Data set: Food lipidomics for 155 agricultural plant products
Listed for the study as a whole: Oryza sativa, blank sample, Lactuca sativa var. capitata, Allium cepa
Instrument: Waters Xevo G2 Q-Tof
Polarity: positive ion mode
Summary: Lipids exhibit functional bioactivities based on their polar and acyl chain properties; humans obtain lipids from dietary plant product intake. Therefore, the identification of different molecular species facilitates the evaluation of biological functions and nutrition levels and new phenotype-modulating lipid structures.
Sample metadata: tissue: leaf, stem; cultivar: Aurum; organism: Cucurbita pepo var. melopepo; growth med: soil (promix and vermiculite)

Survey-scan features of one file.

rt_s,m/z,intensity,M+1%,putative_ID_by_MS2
217,1523.028,2.3e4,84,
217,932.617,6.7e3,-,
217,1482.993,5.0e3,-,
217,741.520,2.0e3,-,
219,762.524,7.8e4,45,PG 34:3; C40H73O10P [M+NH4]+
219,573.484,6.5e4,44,
219,746.501,2.3e4,24,
219,728.517,2.0e4,44,
219,1487.000,1.1e4,98,
219,790.544,6.2e3,47,
219,1490.998,3.9e3,-,
221,726.502,2.9e4,-,PC 32:4; C40H72NO8P [M+H]+
221,568.424,2.5e4,52,
221,766.538,2.2e4,-,
221,597.484,6.3e3,-,
221,784.553,4.5e3,-,
221,772.545,2.8e3,-,
221,710.490,1.8e3,-,
223,551.421,8.0e4,40,
223,754.534,5.3e4,-,
223,429.371,2.8e4,-,
223,852.557,1.3e4,-,
223,700.490,7.8e3,-,
223,848.570,2.5e3,-,
225,775.532,3.6e4,53,
225,595.470,2.3e4,40,
225,757.525,1.5e4,-,
225,613.413,3.6e3,-,
227,792.559,2.7e6,50,
227,780.550,3.6e5,50,
227,613.480,3.6e5,42,C39H64O5 [M+H]+
227,714.548,1.3e5,46,
227,696.539,5.9e4,45,
227,335.257,3.3e4,22,
227,1478.034,1.7e4,-,
227,833.587,1.3e4,-,
227,862.570,1.0e4,-,
227,552.497,9.9e3,-,
227,1518.020,1.6e3,-,
230,702.503,7.2e4,46,
230,1465.025,2.7e4,-,
230,685.478,1.8e4,39,
230,742.536,1.5e4,66,
230,1467.035,1.1e4,45,
230,1461.021,3.5e3,-,
230,1464.018,2.3e3,-,
230,1475.994,1.8e3,-,
232,932.627,5.2e5,53,
232,549.485,1.3e5,40,
232,768.558,1.1e5,-,
232,721.499,6.1e4,-,
232,770.566,1.6e4,23,
232,730.536,1.1e4,38,
232,1501.047,7.2e3,94,
232,430.373,5.4e3,-,
234,958.644,4.6e4,52,
234,764.540,2.9e4,39,
234,747.515,1.6e4,51,
234,698.549,9.7e3,-,
234,807.571,9.6e3,-,
234,1485.029,1.6e3,-,
236,756.550,2.3e6,46,PC 34:3; C42H78NO8P [M+H]+
236,1512.097,1.1e5,93,
236,756.858,4.0e4,-,
236,723.512,3.3e4,43,
236,1479.057,2.8e4,84,
236,575.501,2.8e4,40,
236,760.561,9.4e3,-,
236,553.509,6.4e3,-,
236,1462.020,2.7e3,-,
236,765.513,2.6e3,-,
236,184.073,2.4e3,-,
238,714.504,7.4e5,43,PE 34:3; C39H72NO8P [M+H]+
238,794.574,1.9e5,52,
238,1428.004,9.6e4,86,
238,1470.050,6.8e4,81,
238,1491.046,1.4e4,99,
238,616.503,1.2e4,20,
238,1437.014,1.1e4,79,
238,1538.108,8.4e3,97,
238,1533.101,5.2e3,-,
238,814.606,3.7e3,43,
238,1535.085,2.6e3,121,
240,782.565,2.7e5,51,
240,577.516,2.9e4,38,
240,704.519,2.5e4,39,
240,767.557,1.1e4,-,
240,1496.065,1.1e4,82,
240,1443.038,1.1e4,78,
240,744.550,8.0e3,-,
240,1463.032,8.0e3,-,
240,1455.024,5.2e3,-,
240,1402.001,3.9e3,-,
242,934.643,5.0e4,52,
242,740.520,4.5e4,-,PE 36:4; C41H74NO8P [M+H]+
242,576.492,2.9e3,-,
242,688.491,2.8e3,-,
245,732.550,3.2e4,44,
245,678.504,6.7e3,-,
245,1417.024,3.2e3,-,
245,322.267,3.1e3,35,
245,755.528,2.0e3,-,
247,808.581,2.8e4,47,
247,690.504,5.6e3,-,
247,903.564,2.0e3,53,
249,770.573,4.4e5,47,
249,591.496,7.9e4,-,
249,730.536,1.4e4,39,
249,573.486,9.5e3,-,
249,1469.058,6.5e3,73,
249,728.523,5.9e3,-,
249,1511.108,5.7e3,-,
249,593.507,5.6e3,-,
249,811.599,5.1e3,-,
249,1446.051,1.7e3,-,
251,758.566,8.5e5,45,PC 34:2; C42H80NO8P [M+H]+
251,716.520,2.9e5,45,PE 34:2; C39H74NO8P [M+H]+
251,577.517,4.5e4,43,
251,766.557,3.3e4,45,
251,749.530,2.3e4,43,
251,1474.085,2.1e4,83,
251,1432.036,2.0e4,89,
251,1516.122,1.1e4,70,
251,1465.044,8.7e3,-,
251,1507.096,7.3e3,75,
251,816.620,4.1e3,-,
251,1473.068,3.7e3,-,
251,1467.060,3.6e3,39,
251,680.524,3.2e3,-,
251,1421.056,2.7e3,-,
251,601.525,1.8e3,-,
253,796.591,1.0e5,52,
253,960.659,6.1e4,57,
253,951.587,1.1e4,-,
253,618.516,5.6e3,-,
253,779.546,4.8e3,-,
253,919.555,4.4e3,-,
255,413.377,1.5e4,29,
255,706.535,8.3e3,31,
255,746.566,7.0e3,55,
255,689.501,1.6e3,-,
257,630.508,1.7e5,44,DG 36:6; C39H64O5 [M+NH4]+
257,579.533,5.0e4,39,
257,768.572,3.4e4,-,PG 34:0; C40H79O10P [M+NH4]+
257,751.546,2.3e4,40,
257,613.481,1.8e4,42,
257,822.604,1.4e4,-,
257,335.258,4.6e3,-,
257,1510.113,2.5e3,-,
259,551.423,2.8e3,48,
259,784.474,2.2e3,-,
259,1542.115,1.8e3,-,
259,1535.120,1.7e3,99,
261,784.583,4.4e5,48,
261,430.379,5.6e4,-,
261,742.536,5.4e4,49,PE 36:3; C41H76NO8P [M+H]+
261,429.372,2.0e4,-,
261,842.639,4.8e3,-,
261,925.527,2.6e3,75,
261,826.599,2.1e3,44,
264,772.589,4.2e4,16,
264,810.599,1.7e4,30,
264,811.601,7.8e3,-,
266,962.680,8.8e3,-,
268,907.520,4.7e5,73,
268,718.537,1.2e4,-,PE 34:1; C39H76NO8P [M+H]+
268,906.512,1.2e4,-,
268,569.434,2.4e3,-,
268,568.429,2.1e3,-,
270,760.582,9.6e4,49,PC 34:1; C42H82NO8P [M+H]+
272,632.522,6.0e4,48,DG 36:5; C39H66O5 [M+NH4]+
272,798.606,4.0e4,51,
272,800.633,2.5e3,-,
274,615.497,6.0e3,-,
276,744.552,9.8e3,51,
276,988.695,3.5e3,49,
277,786.597,1.1e5,48,C44H85NO8P+
279,774.605,8.6e3,51,
280,537.534,1.5e4,-,
280,423.363,6.1e3,28,
283,907.519,6.3e4,71,
283,776.613,2.7e3,60,
285,613.477,9.8e3,33,
285,261.221,3.8e3,-,
285,906.511,3.5e3,-,
285,622.540,2.0e3,-,
287,608.523,3.1e5,40,
287,591.496,4.6e4,43,
287,816.652,3.9e4,48,
287,313.274,1.2e4,-,
287,335.258,1.0e4,-,
287,800.622,7.1e3,-,
287,770.568,6.9e3,39,
287,629.450,3.6e3,-,
289,573.487,1.6e4,28,
289,838.629,3.0e3,45,
292,634.540,2.6e4,45,
292,812.615,1.7e4,50,PC 38:3; C46H86NO8P [M+H]+
292,617.509,2.9e3,-,
295,891.524,2.6e4,65,
